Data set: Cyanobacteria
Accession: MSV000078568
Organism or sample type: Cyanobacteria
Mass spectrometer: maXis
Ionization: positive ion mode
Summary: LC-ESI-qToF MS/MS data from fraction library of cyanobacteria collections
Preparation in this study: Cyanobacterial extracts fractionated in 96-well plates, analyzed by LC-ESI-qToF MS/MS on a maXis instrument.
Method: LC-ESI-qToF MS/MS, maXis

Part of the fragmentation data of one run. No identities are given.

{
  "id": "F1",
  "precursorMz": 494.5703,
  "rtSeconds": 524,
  "mz": [158.969, 168.036, 169.106, 205.084, 288.925, 295.114, 344.104, 348.055, 351.150, 353.171, 353.235, 380.266, 407.219, 408.235, 435.230, 438.241, 448.229, 494.568],
  "intensity": [0.091, 0.104, 0.122, 0.113, 0.157, 0.099, 0.093, 0.104, 0.089, 0.113, 0.108, 0.086, 0.254, 0.089, 0.082, 0.089, 0.088, 1.000]
}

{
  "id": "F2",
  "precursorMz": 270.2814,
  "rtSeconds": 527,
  "mz": [122.102, 140.109, 152.984, 162.977, 176.970, 180.983, 182.080, 188.927, 195.171, 199.876, 209.085, 227.186, 229.095, 245.121, 250.132, 270.278],
  "intensity": [0.058, 0.075, 0.073, 0.071, 0.078, 0.080, 0.064, 0.092, 0.068, 0.060, 0.091, 0.050, 0.055, 0.063, 0.085, 1.000]
}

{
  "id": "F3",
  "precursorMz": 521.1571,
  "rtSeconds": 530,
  "mz": [108.089, 143.088, 145.102, 194.085, 227.105, 243.135, 244.141, 287.124, 301.176, 302.176, 309.027, 311.176, 319.189, 361.201, 421.055, 489.300, 519.191, 521.151],
  "intensity": [0.061, 0.064, 0.081, 0.062, 0.067, 0.141, 0.071, 0.200, 0.538, 0.154, 0.097, 0.064, 0.181, 0.190, 0.074, 0.070, 0.062, 1.000]
}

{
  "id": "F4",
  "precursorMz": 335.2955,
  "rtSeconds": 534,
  "mz": [126.978, 149.131, 151.075, 197.217, 200.862, 212.019, 220.933, 235.120, 235.230, 243.097, 278.214, 291.220, 297.314, 323.152, 333.215, 333.244, 333.327, 335.292],
  "intensity": [0.065, 0.050, 0.061, 0.048, 0.062, 0.053, 0.053, 0.062, 0.055, 0.059, 0.044, 0.053, 0.044, 0.055, 0.133, 0.053, 0.079, 1.000]
}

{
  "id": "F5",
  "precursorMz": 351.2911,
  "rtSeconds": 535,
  "mz": [135.115, 149.133, 151.041, 230.154, 231.178, 271.280, 278.148, 282.311, 293.283, 293.309, 302.260, 303.263, 304.266, 310.313, 330.268, 332.318, 333.279, 351.287],
  "intensity": [0.086, 0.048, 0.046, 0.043, 0.046, 0.042, 0.043, 0.044, 0.061, 0.048, 0.048, 0.344, 0.072, 0.052, 0.043, 0.058, 0.071, 1.000]
}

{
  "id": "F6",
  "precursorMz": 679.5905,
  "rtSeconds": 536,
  "mz": [162.063, 239.067, 303.258, 324.373, 326.253, 328.029, 331.227, 332.903, 349.263, 351.287, 352.289, 352.775, 353.296, 367.787, 384.247, 392.312, 523.236, 617.340],
  "intensity": [0.038, 0.039, 0.061, 0.043, 0.034, 0.041, 0.042, 0.038, 0.043, 1.000, 0.213, 0.037, 0.103, 0.037, 0.036, 0.041, 0.039, 0.042]
}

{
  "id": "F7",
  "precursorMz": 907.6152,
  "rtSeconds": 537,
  "mz": [158.967, 223.021, 226.950, 227.955, 309.034, 408.217, 413.263, 464.218, 465.295, 466.298, 466.532, 467.309, 467.542, 561.842, 613.736, 634.871, 690.708, 702.855],
  "intensity": [0.115, 0.128, 0.375, 0.109, 0.138, 0.113, 0.117, 0.125, 1.000, 0.309, 0.285, 0.245, 0.138, 0.121, 0.117, 0.119, 0.134, 0.140]
}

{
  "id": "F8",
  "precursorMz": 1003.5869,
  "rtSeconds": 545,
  "mz": [226.949, 397.248, 400.209, 527.267, 545.268, 547.321, 756.254, 783.428, 866.778, 931.536, 956.458, 962.302, 969.558, 970.578, 971.583, 972.564, 972.608, 1003.576],
  "intensity": [0.094, 0.099, 0.111, 0.095, 0.216, 0.095, 0.120, 0.130, 0.101, 0.116, 0.101, 0.099, 0.134, 0.468, 0.193, 0.149, 0.103, 1.000]
}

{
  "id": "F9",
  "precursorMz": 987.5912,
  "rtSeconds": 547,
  "mz": [123.046, 200.033, 208.062, 226.949, 242.926, 325.001, 359.215, 386.141, 441.288, 448.942, 564.907, 566.878, 635.421, 709.403, 727.432, 805.305, 899.235, 926.626],
  "intensity": [0.687, 0.575, 0.587, 0.575, 0.650, 0.750, 0.725, 0.575, 0.625, 0.587, 0.712, 1.000, 0.587, 0.737, 0.663, 0.762, 0.900, 0.612]
}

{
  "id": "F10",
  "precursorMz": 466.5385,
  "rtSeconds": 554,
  "mz": [153.060, 173.094, 207.012, 261.065, 263.902, 303.250, 332.942, 353.171, 353.242, 367.291, 375.217, 409.226, 417.286, 445.168, 448.365, 464.289, 464.368, 466.534],
  "intensity": [0.042, 0.039, 0.030, 0.035, 0.030, 0.038, 0.030, 0.038, 0.041, 0.041, 0.038, 0.035, 0.038, 0.037, 0.032, 0.037, 0.031, 1.000]
}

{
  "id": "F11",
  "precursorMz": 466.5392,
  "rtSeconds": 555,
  "mz": [239.181, 239.236, 242.283, 302.256, 305.206, 338.215, 344.289, 351.289, 379.211, 383.167, 385.234, 385.265, 393.260, 405.266, 409.335, 418.120, 433.315, 466.533],
  "intensity": [0.041, 0.043, 0.077, 0.049, 0.043, 0.041, 0.039, 0.039, 0.045, 0.049, 0.038, 0.043, 0.044, 0.036, 0.037, 0.041, 0.050, 1.000]
}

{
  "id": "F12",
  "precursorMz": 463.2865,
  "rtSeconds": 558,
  "mz": [155.064, 219.138, 226.946, 265.071, 265.875, 270.320, 307.130, 313.271, 346.863, 386.234, 424.501, 430.909, 443.171, 445.357, 447.358, 460.990, 461.469, 463.280],
  "intensity": [0.197, 0.185, 0.244, 0.142, 0.209, 0.150, 0.150, 0.193, 0.209, 0.154, 0.146, 0.150, 0.185, 0.185, 0.177, 0.146, 0.165, 1.000]
}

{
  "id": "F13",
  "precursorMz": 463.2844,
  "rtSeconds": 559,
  "mz": [109.062, 153.159, 217.204, 226.945, 230.163, 242.285, 246.860, 249.154, 262.869, 285.219, 305.104, 307.151, 375.195, 396.765, 406.172, 408.144, 460.786, 463.279],
  "intensity": [0.182, 0.212, 0.212, 0.177, 0.203, 0.325, 0.229, 0.190, 0.203, 0.190, 0.221, 0.186, 0.177, 0.177, 0.208, 0.195, 0.234, 1.000]
}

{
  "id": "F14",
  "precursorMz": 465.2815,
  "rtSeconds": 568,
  "mz": [110.104, 135.120, 159.150, 226.950, 240.272, 242.284, 276.170, 307.082, 353.142, 406.118, 408.205, 409.212, 410.037, 410.216, 459.174, 463.278, 463.325, 465.277],
  "intensity": [0.116, 0.131, 0.106, 0.147, 0.173, 0.141, 0.098, 0.112, 0.106, 0.112, 0.313, 0.237, 0.096, 0.106, 0.187, 0.108, 0.100, 1.000]
}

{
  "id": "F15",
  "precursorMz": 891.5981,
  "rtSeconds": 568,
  "mz": [211.151, 226.947, 255.144, 278.205, 408.206, 409.211, 449.302, 463.281, 465.276, 465.390, 466.282, 467.280, 467.546, 470.216, 666.405, 673.757, 737.739, 793.254],
  "intensity": [0.040, 0.042, 0.035, 0.036, 0.176, 0.148, 0.071, 0.034, 1.000, 0.039, 0.379, 0.182, 0.057, 0.047, 0.038, 0.045, 0.049, 0.036]
}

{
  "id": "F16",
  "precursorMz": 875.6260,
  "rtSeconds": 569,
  "mz": [158.967, 226.945, 243.069, 273.172, 311.285, 337.174, 375.253, 392.229, 393.237, 394.242, 449.302, 450.176, 450.304, 452.311, 453.334, 466.529, 490.324, 875.617],
  "intensity": [0.175, 0.084, 0.089, 0.084, 0.100, 0.356, 0.095, 0.765, 0.496, 0.209, 1.000, 0.103, 0.755, 0.084, 0.086, 0.089, 0.119, 0.098]
}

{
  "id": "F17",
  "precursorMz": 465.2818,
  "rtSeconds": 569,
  "mz": [113.131, 226.150, 228.903, 242.275, 250.227, 259.027, 313.688, 365.215, 367.162, 387.088, 392.219, 408.202, 409.215, 410.219, 433.252, 459.167, 462.304, 465.277],
  "intensity": [0.068, 0.068, 0.070, 0.068, 0.071, 0.067, 0.087, 0.085, 0.076, 0.070, 0.070, 0.186, 0.194, 0.068, 0.071, 0.124, 0.070, 1.000]
}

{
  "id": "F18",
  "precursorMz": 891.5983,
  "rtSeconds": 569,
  "mz": [181.074, 216.919, 309.098, 408.204, 409.209, 410.225, 430.906, 463.278, 464.142, 465.277, 466.279, 466.535, 467.273, 468.553, 692.866, 777.242, 844.269, 871.522],
  "intensity": [0.044, 0.039, 0.036, 0.119, 0.071, 0.083, 0.035, 0.039, 0.041, 1.000, 0.384, 0.045, 0.128, 0.039, 0.041, 0.037, 0.036, 0.039]
}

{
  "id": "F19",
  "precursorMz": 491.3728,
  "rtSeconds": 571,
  "mz": [104.981, 123.039, 149.055, 206.872, 216.923, 223.018, 226.946, 230.930, 261.178, 270.317, 271.319, 288.919, 291.975, 323.310, 403.957, 450.809, 454.275, 491.375],
  "intensity": [0.304, 0.392, 0.466, 0.365, 0.372, 0.344, 0.324, 0.378, 0.304, 0.331, 0.304, 0.595, 0.365, 0.311, 0.311, 0.365, 0.344, 1.000]
}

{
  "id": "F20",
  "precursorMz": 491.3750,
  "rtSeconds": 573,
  "mz": [111.112, 119.084, 123.043, 159.118, 191.064, 216.922, 221.196, 226.952, 249.104, 288.918, 321.120, 356.914, 392.236, 422.224, 424.181, 452.678, 453.352, 489.318],
  "intensity": [0.625, 0.489, 0.739, 0.466, 0.614, 0.727, 0.614, 0.545, 0.625, 1.000, 0.750, 0.534, 0.511, 0.466, 0.489, 0.545, 0.489, 0.477]
}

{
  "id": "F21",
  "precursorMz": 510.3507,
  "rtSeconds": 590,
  "mz": [226.946, 242.291, 256.136, 270.284, 304.134, 306.897, 373.216, 410.460, 441.338, 469.051, 474.797, 486.407, 499.355, 499.847, 500.350, 508.375, 508.579, 510.344],
  "intensity": [0.186, 0.071, 0.071, 0.076, 0.071, 0.121, 0.083, 0.074, 0.087, 0.071, 0.073, 0.076, 0.090, 0.080, 0.093, 0.093, 1.000, 0.704]
}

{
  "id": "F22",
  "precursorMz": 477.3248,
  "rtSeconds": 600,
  "mz": [107.048, 134.999, 153.053, 162.938, 171.066, 177.108, 240.904, 243.944, 321.208, 418.298, 419.280, 439.135, 445.276, 474.306, 474.774, 474.809, 475.325, 477.319],
  "intensity": [0.109, 0.103, 0.271, 0.095, 0.117, 0.127, 0.109, 0.091, 0.111, 0.121, 0.107, 0.109, 0.107, 0.085, 0.123, 0.091, 0.242, 1.000]
}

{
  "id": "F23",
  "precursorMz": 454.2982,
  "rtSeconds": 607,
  "mz": [182.128, 185.894, 187.036, 189.017, 235.135, 280.299, 288.922, 296.313, 301.149, 309.741, 331.825, 413.265, 414.265, 415.264, 451.379, 452.374, 452.474, 454.295],
  "intensity": [0.074, 0.060, 0.074, 0.060, 0.062, 0.070, 0.069, 0.081, 0.063, 0.060, 0.063, 1.000, 0.121, 0.125, 0.096, 0.063, 0.070, 0.165]
}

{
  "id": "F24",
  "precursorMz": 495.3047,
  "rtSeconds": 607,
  "mz": [90.975, 158.972, 221.922, 226.951, 252.119, 288.915, 289.938, 308.045, 312.330, 362.929, 435.707, 481.748, 492.545, 492.983, 493.282, 493.361, 493.455, 495.300],
  "intensity": [0.043, 0.042, 0.037, 0.243, 0.041, 0.041, 0.058, 0.036, 0.068, 0.072, 0.037, 0.058, 0.098, 0.039, 0.037, 0.035, 0.035, 1.000]
}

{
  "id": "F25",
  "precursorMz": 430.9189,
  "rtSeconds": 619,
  "mz": [96.086, 116.052, 158.964, 226.952, 227.945, 244.962, 252.875, 275.142, 300.846, 311.298, 362.929, 364.181, 368.237, 389.176, 393.291, 412.360, 413.384, 428.307],
  "intensity": [0.112, 0.089, 0.333, 1.000, 0.073, 0.087, 0.110, 0.094, 0.102, 0.112, 0.079, 0.087, 0.081, 0.096, 0.089, 0.089, 0.079, 0.094]
}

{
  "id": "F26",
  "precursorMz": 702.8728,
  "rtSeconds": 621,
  "mz": [144.935, 158.964, 226.950, 263.124, 362.922, 363.928, 370.192, 430.911, 431.025, 431.906, 432.914, 498.842, 498.900, 499.892, 534.831, 566.885, 615.393, 700.513],
  "intensity": [0.106, 0.234, 0.782, 0.100, 0.427, 0.110, 0.102, 1.000, 0.102, 0.172, 0.104, 0.154, 0.208, 0.098, 0.102, 0.128, 0.104, 0.138]
}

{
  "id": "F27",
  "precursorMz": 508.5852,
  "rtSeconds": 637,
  "mz": [184.883, 226.951, 244.922, 256.069, 257.290, 306.890, 308.901, 325.033, 337.205, 367.401, 371.159, 414.793, 417.790, 421.194, 437.191, 441.293, 505.823, 508.581],
  "intensity": [0.055, 0.129, 0.059, 0.054, 0.059, 0.095, 0.062, 0.065, 0.062, 0.062, 0.087, 0.061, 0.053, 0.054, 0.060, 0.134, 0.068, 1.000]
}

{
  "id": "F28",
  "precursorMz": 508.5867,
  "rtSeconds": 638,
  "mz": [90.978, 158.964, 164.913, 184.892, 226.943, 256.263, 256.303, 288.918, 306.893, 326.340, 381.186, 438.462, 441.869, 442.293, 442.869, 473.198, 490.533, 508.580],
  "intensity": [0.089, 0.081, 0.084, 0.084, 0.191, 0.084, 0.081, 0.084, 0.149, 0.101, 0.076, 0.076, 0.089, 0.078, 0.091, 0.079, 0.079, 1.000]
}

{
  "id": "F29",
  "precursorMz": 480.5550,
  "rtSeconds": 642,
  "mz": [185.886, 226.948, 254.289, 298.923, 342.783, 343.229, 345.896, 366.369, 414.984, 423.366, 438.975, 441.299, 441.394, 442.303, 446.799, 456.825, 478.558, 480.550],
  "intensity": [0.046, 0.068, 0.058, 0.046, 0.044, 0.039, 0.039, 0.041, 0.043, 0.040, 0.038, 0.283, 0.039, 0.102, 0.053, 0.040, 0.051, 1.000]
}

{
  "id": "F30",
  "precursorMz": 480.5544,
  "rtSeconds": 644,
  "mz": [109.103, 184.897, 229.266, 231.248, 252.872, 256.298, 270.323, 276.957, 288.164, 329.237, 392.758, 437.370, 439.287, 441.294, 442.296, 443.041, 477.267, 480.547],
  "intensity": [0.040, 0.066, 0.044, 0.058, 0.060, 0.043, 0.055, 0.042, 0.042, 0.045, 0.044, 0.045, 0.059, 0.410, 0.116, 0.046, 0.045, 1.000]
}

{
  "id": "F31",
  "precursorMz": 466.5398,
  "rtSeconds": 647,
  "mz": [158.957, 168.891, 184.886, 226.952, 233.001, 242.294, 242.929, 249.151, 252.869, 277.073, 285.815, 288.814, 362.925, 382.212, 463.395, 463.485, 464.265, 466.536],
  "intensity": [0.085, 0.061, 0.070, 0.130, 0.084, 0.088, 0.070, 0.079, 0.060, 0.057, 0.063, 0.073, 0.069, 0.060, 0.061, 0.069, 0.078, 1.000]
}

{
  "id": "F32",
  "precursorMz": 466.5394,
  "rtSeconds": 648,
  "mz": [134.999, 149.022, 200.955, 225.076, 226.947, 237.080, 239.150, 254.285, 259.026, 283.122, 320.153, 324.362, 325.266, 397.157, 405.013, 421.827, 428.978, 466.533],
  "intensity": [0.039, 0.047, 0.036, 0.042, 0.036, 0.048, 0.037, 0.045, 0.036, 0.038, 0.043, 0.039, 0.042, 0.047, 0.036, 0.045, 0.049, 1.000]
}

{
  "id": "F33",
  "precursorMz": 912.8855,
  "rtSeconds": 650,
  "mz": [106.952, 135.055, 158.969, 181.953, 226.951, 279.161, 283.102, 430.905, 493.332, 494.565, 495.563, 496.573, 581.403, 608.878, 618.790, 811.626, 823.663, 902.838],
  "intensity": [0.097, 0.111, 0.093, 0.123, 0.583, 0.097, 0.099, 0.136, 0.107, 1.000, 0.383, 0.170, 0.093, 0.099, 0.097, 0.095, 0.101, 0.099]
}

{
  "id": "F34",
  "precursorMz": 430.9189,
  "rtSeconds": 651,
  "mz": [90.976, 150.025, 158.964, 184.892, 226.952, 226.994, 227.956, 246.901, 293.211, 294.938, 320.863, 362.922, 391.317, 428.233, 428.340, 429.230, 429.304, 429.328],
  "intensity": [0.060, 0.055, 0.126, 0.062, 1.000, 0.084, 0.092, 0.059, 0.062, 0.131, 0.060, 0.101, 0.056, 0.076, 0.053, 0.062, 0.057, 0.126]
}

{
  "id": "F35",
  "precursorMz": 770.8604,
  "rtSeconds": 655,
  "mz": [158.962, 226.951, 227.956, 294.937, 362.929, 363.935, 430.916, 430.979, 441.297, 498.902, 500.915, 566.891, 567.897, 568.885, 618.784, 634.879, 641.798, 653.026],
  "intensity": [0.396, 0.867, 0.204, 0.101, 0.284, 0.108, 0.757, 0.101, 0.112, 0.671, 0.148, 1.000, 0.112, 0.110, 0.105, 0.286, 0.116, 0.105]
}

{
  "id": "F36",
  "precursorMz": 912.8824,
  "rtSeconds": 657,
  "mz": [226.951, 227.957, 242.287, 352.845, 362.943, 441.308, 486.371, 494.566, 494.654, 495.569, 496.554, 555.208, 559.918, 584.892, 702.864, 704.849, 709.125, 909.639],
  "intensity": [0.267, 0.099, 0.104, 0.088, 0.080, 0.154, 0.078, 1.000, 0.083, 0.419, 0.099, 0.080, 0.081, 0.085, 0.094, 0.081, 0.088, 0.120]
}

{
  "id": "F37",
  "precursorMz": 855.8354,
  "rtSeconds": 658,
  "mz": [158.965, 226.949, 242.916, 270.323, 336.043, 362.923, 430.905, 435.349, 437.353, 438.498, 439.512, 441.297, 442.296, 494.560, 524.842, 583.876, 651.860, 721.848],
  "intensity": [0.134, 0.420, 0.084, 0.071, 0.090, 0.115, 0.111, 0.089, 0.072, 0.406, 0.254, 1.000, 0.176, 0.084, 0.074, 0.105, 0.068, 0.071]
}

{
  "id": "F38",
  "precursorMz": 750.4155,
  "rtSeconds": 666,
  "mz": [216.928, 226.954, 381.910, 446.905, 489.142, 506.859, 515.932, 570.849, 693.346, 694.423, 695.346, 702.888, 709.381, 710.384, 711.380, 712.388, 747.841, 748.569],
  "intensity": [0.084, 0.120, 0.065, 0.068, 0.061, 0.072, 0.067, 0.065, 0.180, 0.065, 0.065, 0.066, 1.000, 0.361, 0.272, 0.249, 0.062, 0.079]
}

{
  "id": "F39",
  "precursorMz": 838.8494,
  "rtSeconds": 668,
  "mz": [158.965, 226.952, 294.955, 305.194, 362.925, 430.908, 468.801, 498.901, 566.890, 567.907, 608.874, 634.871, 636.855, 702.697, 702.868, 703.868, 770.852, 838.846],
  "intensity": [0.247, 1.000, 0.083, 0.084, 0.178, 0.607, 0.089, 0.099, 0.579, 0.086, 0.087, 0.250, 0.084, 0.081, 0.467, 0.108, 0.259, 0.095]
}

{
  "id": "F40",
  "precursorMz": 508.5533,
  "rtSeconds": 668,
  "mz": [252.875, 256.264, 256.302, 257.272, 265.100, 284.295, 340.378, 371.171, 373.835, 435.222, 441.298, 442.300, 443.239, 504.544, 505.300, 506.388, 506.564, 508.550],
  "intensity": [0.043, 0.083, 0.045, 0.048, 0.050, 0.064, 0.040, 0.056, 0.051, 0.045, 0.127, 0.127, 0.039, 0.055, 0.039, 0.074, 0.071, 1.000]
}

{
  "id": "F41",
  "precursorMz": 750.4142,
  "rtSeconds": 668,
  "mz": [158.960, 226.953, 227.952, 369.170, 379.897, 388.857, 442.816, 565.722, 693.345, 695.340, 709.381, 710.378, 711.380, 712.384, 746.849, 747.849, 748.029, 748.857],
  "intensity": [0.065, 0.138, 0.105, 0.073, 0.065, 0.063, 0.075, 0.068, 0.085, 0.091, 1.000, 0.343, 0.854, 0.312, 0.150, 0.178, 0.072, 0.075]
}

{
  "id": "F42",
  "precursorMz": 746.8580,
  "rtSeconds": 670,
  "mz": [158.960, 160.963, 226.950, 322.268, 329.179, 362.927, 421.299, 472.926, 474.952, 502.868, 540.891, 653.337, 693.347, 694.360, 709.380, 710.381, 711.316, 711.375],
  "intensity": [0.089, 0.052, 0.176, 0.054, 0.051, 0.101, 0.049, 0.052, 0.050, 0.050, 0.052, 0.053, 0.099, 0.094, 1.000, 0.522, 0.061, 0.121]
}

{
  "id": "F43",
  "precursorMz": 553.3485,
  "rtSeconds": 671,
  "mz": [336.937, 352.804, 352.893, 386.159, 441.214, 442.222, 450.507, 496.510, 496.989, 497.051, 497.278, 497.583, 498.184, 498.279, 500.288, 510.564, 538.315, 550.610],
  "intensity": [0.041, 0.041, 0.044, 0.037, 0.200, 0.083, 0.039, 0.039, 0.041, 0.037, 1.000, 0.039, 0.040, 0.289, 0.050, 0.044, 0.049, 0.111]
}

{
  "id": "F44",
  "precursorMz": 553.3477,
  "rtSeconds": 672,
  "mz": [184.202, 241.272, 282.315, 352.901, 385.164, 441.220, 442.215, 488.898, 497.278, 498.278, 499.285, 510.555, 510.983, 538.309, 539.285, 550.620, 550.662, 551.627],
  "intensity": [0.051, 0.050, 0.047, 0.045, 0.040, 0.069, 0.064, 0.041, 1.000, 0.275, 0.055, 0.042, 0.042, 0.105, 0.040, 0.069, 0.046, 0.062]
}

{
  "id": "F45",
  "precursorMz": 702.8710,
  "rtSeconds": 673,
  "mz": [90.971, 158.962, 226.951, 252.878, 290.100, 294.944, 298.926, 362.853, 362.923, 370.257, 379.156, 379.932, 385.808, 430.912, 431.943, 498.903, 499.887, 566.887],
  "intensity": [0.097, 0.356, 0.713, 0.107, 0.102, 0.092, 0.104, 0.092, 0.567, 0.095, 0.095, 0.097, 0.093, 1.000, 0.109, 0.107, 0.149, 0.289]
}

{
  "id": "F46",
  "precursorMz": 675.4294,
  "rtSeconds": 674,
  "mz": [146.119, 158.966, 226.952, 268.964, 270.978, 371.153, 406.806, 406.946, 456.837, 481.197, 501.530, 541.344, 608.863, 642.434, 663.447, 672.573, 673.415, 675.421],
  "intensity": [0.114, 0.101, 0.241, 0.090, 0.112, 0.085, 0.104, 0.088, 0.085, 0.103, 0.097, 0.103, 0.086, 0.086, 0.088, 0.085, 0.130, 1.000]
}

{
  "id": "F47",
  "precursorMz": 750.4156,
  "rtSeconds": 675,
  "mz": [226.952, 693.350, 694.344, 695.349, 709.383, 710.385, 711.382, 712.382, 750.405],
  "intensity": [0.041, 0.039, 0.038, 0.056, 1.000, 0.436, 0.410, 0.187, 0.114]
}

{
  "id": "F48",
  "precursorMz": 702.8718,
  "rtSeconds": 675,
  "mz": [128.903, 158.966, 226.953, 278.155, 284.813, 289.095, 294.939, 345.167, 361.140, 362.927, 430.912, 431.925, 498.903, 548.855, 565.400, 566.887, 669.981, 699.424],
  "intensity": [0.076, 0.538, 1.000, 0.075, 0.087, 0.084, 0.157, 0.093, 0.082, 0.296, 0.704, 0.121, 0.266, 0.078, 0.076, 0.201, 0.096, 0.090]
}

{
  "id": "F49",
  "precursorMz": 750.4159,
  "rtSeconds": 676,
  "mz": [226.951, 693.351, 694.354, 709.382, 710.383, 711.379, 712.383, 713.382, 746.846, 750.406],
  "intensity": [0.032, 0.039, 0.041, 1.000, 0.476, 0.580, 0.242, 0.059, 0.030, 0.111]
}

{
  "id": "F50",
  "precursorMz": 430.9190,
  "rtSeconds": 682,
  "mz": [115.838, 158.963, 165.098, 166.097, 179.020, 184.886, 226.951, 227.957, 228.953, 287.095, 296.934, 306.210, 362.925, 428.229, 428.352, 428.414, 428.727, 429.369],
  "intensity": [0.074, 0.366, 0.048, 0.062, 0.048, 0.056, 1.000, 0.087, 0.049, 0.048, 0.051, 0.051, 0.065, 0.064, 0.051, 0.051, 0.061, 0.152]
}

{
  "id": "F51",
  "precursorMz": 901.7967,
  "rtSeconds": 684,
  "mz": [135.002, 158.967, 220.939, 226.951, 255.229, 298.923, 311.292, 362.924, 395.268, 430.913, 494.560, 498.900, 566.886, 599.853, 634.875, 646.786, 660.837, 770.855],
  "intensity": [0.118, 0.147, 0.105, 1.000, 0.101, 0.105, 0.147, 0.208, 0.110, 0.309, 0.101, 0.193, 0.252, 0.114, 0.202, 0.103, 0.116, 0.116]
}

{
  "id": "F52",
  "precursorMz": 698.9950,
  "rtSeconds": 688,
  "mz": [158.962, 226.950, 227.962, 228.971, 294.934, 311.294, 362.926, 401.226, 430.913, 452.712, 495.376, 498.901, 566.887, 567.912, 634.874, 634.916, 646.350, 663.438],
  "intensity": [0.081, 1.000, 0.072, 0.084, 0.088, 0.116, 0.274, 0.138, 0.472, 0.065, 0.078, 0.203, 0.420, 0.082, 0.116, 0.070, 0.077, 0.070]
}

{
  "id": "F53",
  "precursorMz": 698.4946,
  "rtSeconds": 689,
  "mz": [155.032, 158.962, 168.008, 218.926, 226.952, 242.924, 302.710, 320.867, 362.922, 430.913, 498.899, 553.412, 566.890, 634.870, 663.906, 682.330, 696.635, 698.491],
  "intensity": [0.094, 0.180, 0.106, 0.086, 1.000, 0.086, 0.089, 0.106, 0.122, 0.523, 0.230, 0.093, 0.339, 0.166, 0.104, 0.089, 0.119, 0.505]
}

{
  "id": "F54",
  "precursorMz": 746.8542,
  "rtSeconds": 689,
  "mz": [693.352, 709.381, 710.384, 711.381, 746.847],
  "intensity": [0.032, 1.000, 0.303, 0.132, 0.038]
}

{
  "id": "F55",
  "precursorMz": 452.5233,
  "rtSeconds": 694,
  "mz": [140.140, 178.996, 187.040, 216.919, 226.951, 228.267, 260.021, 317.152, 320.864, 346.345, 385.176, 385.230, 404.369, 412.127, 450.246, 450.273, 450.507, 452.520],
  "intensity": [0.063, 0.070, 0.078, 0.069, 0.061, 0.054, 0.049, 0.051, 0.069, 0.050, 0.078, 0.047, 0.057, 0.071, 0.056, 0.061, 0.094, 1.000]
}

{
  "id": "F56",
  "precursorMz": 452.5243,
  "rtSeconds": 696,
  "mz": [137.133, 158.970, 187.035, 209.224, 212.237, 226.950, 230.927, 249.167, 261.027, 337.853, 352.798, 352.831, 385.156, 413.263, 426.221, 449.268, 450.239, 450.348],
  "intensity": [0.546, 0.591, 1.000, 0.477, 0.614, 0.591, 0.511, 0.727, 0.943, 0.500, 0.534, 0.580, 0.637, 0.648, 0.477, 0.648, 0.614, 0.489]
}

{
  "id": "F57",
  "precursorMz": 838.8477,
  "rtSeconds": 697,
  "mz": [158.964, 226.952, 227.957, 294.935, 362.926, 430.916, 431.917, 469.935, 494.580, 498.901, 564.922, 566.891, 634.879, 650.887, 702.857, 703.852, 770.852, 771.603],
  "intensity": [0.179, 1.000, 0.075, 0.088, 0.191, 0.272, 0.054, 0.055, 0.051, 0.088, 0.061, 0.197, 0.226, 0.053, 0.325, 0.051, 0.083, 0.056]
}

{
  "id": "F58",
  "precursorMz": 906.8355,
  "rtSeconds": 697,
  "mz": [158.959, 224.101, 226.952, 294.939, 362.922, 363.035, 430.917, 431.941, 453.107, 492.462, 498.903, 563.755, 566.884, 634.877, 702.475, 702.860, 770.848, 771.857],
  "intensity": [0.119, 0.098, 1.000, 0.079, 0.302, 0.082, 0.303, 0.082, 0.082, 0.083, 0.133, 0.083, 0.281, 0.257, 0.098, 0.157, 0.214, 0.096]
}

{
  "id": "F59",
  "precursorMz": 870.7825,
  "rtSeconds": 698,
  "mz": [158.963, 226.952, 285.206, 294.935, 362.932, 421.816, 430.913, 466.219, 494.569, 498.908, 508.967, 519.351, 566.885, 634.880, 702.852, 704.857, 812.705, 868.734],
  "intensity": [0.288, 1.000, 0.085, 0.137, 0.189, 0.097, 0.468, 0.090, 0.162, 0.156, 0.089, 0.090, 0.211, 0.127, 0.120, 0.102, 0.095, 0.087]
}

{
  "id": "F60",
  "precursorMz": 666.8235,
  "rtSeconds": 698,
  "mz": [146.918, 158.963, 163.150, 189.053, 226.950, 298.191, 362.925, 363.927, 395.898, 430.916, 432.916, 440.319, 498.905, 510.557, 624.999, 663.484, 664.437, 664.916],
  "intensity": [0.116, 0.260, 0.129, 0.105, 1.000, 0.103, 0.271, 0.118, 0.103, 0.242, 0.098, 0.118, 0.218, 0.114, 0.114, 0.114, 0.192, 0.100]
}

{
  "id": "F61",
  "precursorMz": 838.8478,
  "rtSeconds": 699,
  "mz": [226.952, 227.956, 294.940, 362.929, 430.915, 431.911, 437.175, 498.901, 499.892, 540.923, 555.355, 566.890, 634.870, 642.435, 670.536, 702.866, 704.870, 836.735],
  "intensity": [1.000, 0.180, 0.169, 0.175, 0.390, 0.084, 0.071, 0.187, 0.076, 0.066, 0.067, 0.463, 0.133, 0.074, 0.073, 0.310, 0.091, 0.077]
}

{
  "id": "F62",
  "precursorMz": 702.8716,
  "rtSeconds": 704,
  "mz": [114.882, 158.963, 226.950, 227.956, 333.197, 362.927, 363.929, 383.159, 411.230, 419.179, 430.913, 432.921, 495.860, 498.901, 566.888, 591.390, 699.622, 699.745],
  "intensity": [0.069, 0.356, 1.000, 0.105, 0.065, 0.451, 0.079, 0.073, 0.062, 0.070, 0.990, 0.065, 0.063, 0.220, 0.137, 0.080, 0.074, 0.104]
}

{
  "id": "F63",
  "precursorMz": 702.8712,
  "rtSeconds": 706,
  "mz": [95.065, 158.929, 158.963, 226.952, 294.943, 296.941, 362.924, 364.995, 430.913, 431.030, 432.920, 498.901, 533.005, 566.885, 569.377, 591.384, 634.905, 699.631],
  "intensity": [0.063, 0.060, 0.231, 1.000, 0.061, 0.057, 0.454, 0.058, 0.880, 0.063, 0.062, 0.142, 0.060, 0.143, 0.063, 0.134, 0.057, 0.057]
}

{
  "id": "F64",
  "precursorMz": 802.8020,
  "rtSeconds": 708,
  "mz": [143.108, 158.965, 226.951, 265.282, 269.108, 294.940, 362.930, 430.910, 431.910, 455.176, 460.910, 498.902, 566.888, 571.398, 620.901, 634.875, 646.770, 761.857],
  "intensity": [0.087, 0.286, 1.000, 0.087, 0.089, 0.172, 0.158, 0.414, 0.110, 0.092, 0.089, 0.144, 0.135, 0.092, 0.085, 0.085, 0.092, 0.085]
}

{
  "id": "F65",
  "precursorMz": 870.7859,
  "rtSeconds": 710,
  "mz": [158.966, 226.951, 243.941, 362.919, 421.099, 430.909, 439.165, 444.847, 466.514, 498.907, 566.882, 568.901, 574.425, 598.826, 634.876, 736.844, 809.737, 868.732],
  "intensity": [0.184, 1.000, 0.095, 0.139, 0.093, 0.263, 0.093, 0.100, 0.115, 0.141, 0.291, 0.126, 0.102, 0.098, 0.171, 0.102, 0.106, 0.117]
}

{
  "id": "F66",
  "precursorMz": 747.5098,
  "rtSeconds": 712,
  "mz": [97.105, 161.099, 216.948, 226.950, 242.284, 251.090, 267.157, 364.936, 435.266, 472.892, 700.654, 709.378, 710.378, 710.433, 711.378, 744.816, 745.845, 747.506],
  "intensity": [0.132, 0.119, 0.121, 0.174, 0.109, 0.171, 0.119, 0.123, 0.109, 0.109, 0.113, 1.000, 0.243, 0.119, 0.565, 0.167, 0.144, 0.297]
}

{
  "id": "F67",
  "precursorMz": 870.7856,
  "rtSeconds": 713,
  "mz": [158.965, 218.917, 226.951, 362.927, 393.205, 393.300, 430.913, 430.963, 498.895, 566.885, 634.819, 639.504, 702.853, 734.601, 804.289, 848.994, 867.557, 867.641],
  "intensity": [0.116, 0.106, 1.000, 0.737, 0.100, 0.116, 0.504, 0.098, 0.216, 0.175, 0.096, 0.098, 0.159, 0.104, 0.133, 0.122, 0.139, 0.125]
}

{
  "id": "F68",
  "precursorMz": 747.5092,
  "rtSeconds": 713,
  "mz": [133.991, 158.963, 226.952, 251.086, 270.307, 379.907, 442.891, 467.186, 472.906, 632.430, 687.478, 709.380, 710.386, 711.374, 744.543, 744.833, 745.837, 747.509],
  "intensity": [0.076, 0.118, 0.228, 0.130, 0.079, 0.076, 0.079, 0.075, 0.098, 0.079, 0.079, 1.000, 0.308, 0.267, 0.120, 0.137, 0.107, 0.195]
}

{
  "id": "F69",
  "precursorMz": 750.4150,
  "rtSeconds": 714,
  "mz": [135.002, 140.048, 205.087, 226.953, 263.124, 268.207, 362.929, 685.435, 688.476, 709.376, 710.383, 711.378, 712.379, 746.852, 747.498, 747.855, 748.511, 748.849],
  "intensity": [0.090, 0.098, 0.098, 0.268, 0.096, 0.098, 0.146, 0.125, 0.103, 1.000, 0.451, 0.509, 0.255, 0.140, 0.316, 0.151, 0.217, 0.098]
}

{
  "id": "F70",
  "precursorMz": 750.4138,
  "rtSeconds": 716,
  "mz": [158.965, 175.035, 223.091, 226.952, 251.088, 279.081, 362.921, 363.918, 380.253, 685.430, 686.428, 709.374, 710.385, 711.380, 712.380, 746.839, 747.505, 748.504],
  "intensity": [0.133, 0.099, 0.094, 0.193, 0.123, 0.094, 0.126, 0.101, 0.116, 0.581, 0.686, 1.000, 0.451, 0.508, 0.302, 0.188, 0.244, 0.214]
}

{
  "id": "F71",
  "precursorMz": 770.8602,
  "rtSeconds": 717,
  "mz": [108.083, 112.077, 113.070, 158.963, 226.952, 227.955, 228.955, 342.941, 362.930, 376.317, 430.913, 431.911, 442.861, 445.327, 498.897, 566.891, 634.879, 702.862],
  "intensity": [0.157, 0.063, 0.063, 0.296, 1.000, 0.069, 0.058, 0.063, 0.250, 0.056, 0.240, 0.091, 0.056, 0.067, 0.141, 0.283, 0.131, 0.060]
}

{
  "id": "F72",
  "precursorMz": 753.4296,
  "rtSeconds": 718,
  "mz": [158.964, 226.948, 335.179, 685.435, 686.436, 687.434, 709.375, 709.460, 710.381, 711.374, 712.379, 713.385, 726.455, 727.442, 727.473, 750.416, 750.515, 751.485],
  "intensity": [0.091, 0.190, 0.057, 1.000, 0.554, 0.099, 0.280, 0.068, 0.210, 0.292, 0.144, 0.068, 0.076, 0.060, 0.071, 0.061, 0.083, 0.077]
}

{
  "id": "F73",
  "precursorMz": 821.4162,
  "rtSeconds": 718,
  "mz": [107.971, 143.069, 158.961, 163.132, 226.952, 236.094, 260.133, 313.271, 414.781, 430.911, 498.889, 518.311, 685.436, 686.438, 687.432, 727.472, 750.714, 770.883],
  "intensity": [0.061, 0.069, 0.095, 0.069, 0.075, 0.065, 0.063, 0.065, 0.068, 0.113, 0.088, 0.074, 1.000, 0.392, 0.118, 0.064, 0.061, 0.065]
}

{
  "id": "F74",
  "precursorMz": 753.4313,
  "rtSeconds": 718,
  "mz": [226.955, 242.917, 320.855, 335.271, 363.065, 672.707, 685.434, 686.439, 687.434, 693.353, 709.380, 710.386, 711.381, 712.382, 713.383, 726.467, 749.495, 753.424],
  "intensity": [0.139, 0.056, 0.041, 0.051, 0.055, 0.042, 1.000, 0.618, 0.216, 0.069, 0.363, 0.149, 0.324, 0.152, 0.051, 0.155, 0.096, 0.161]
}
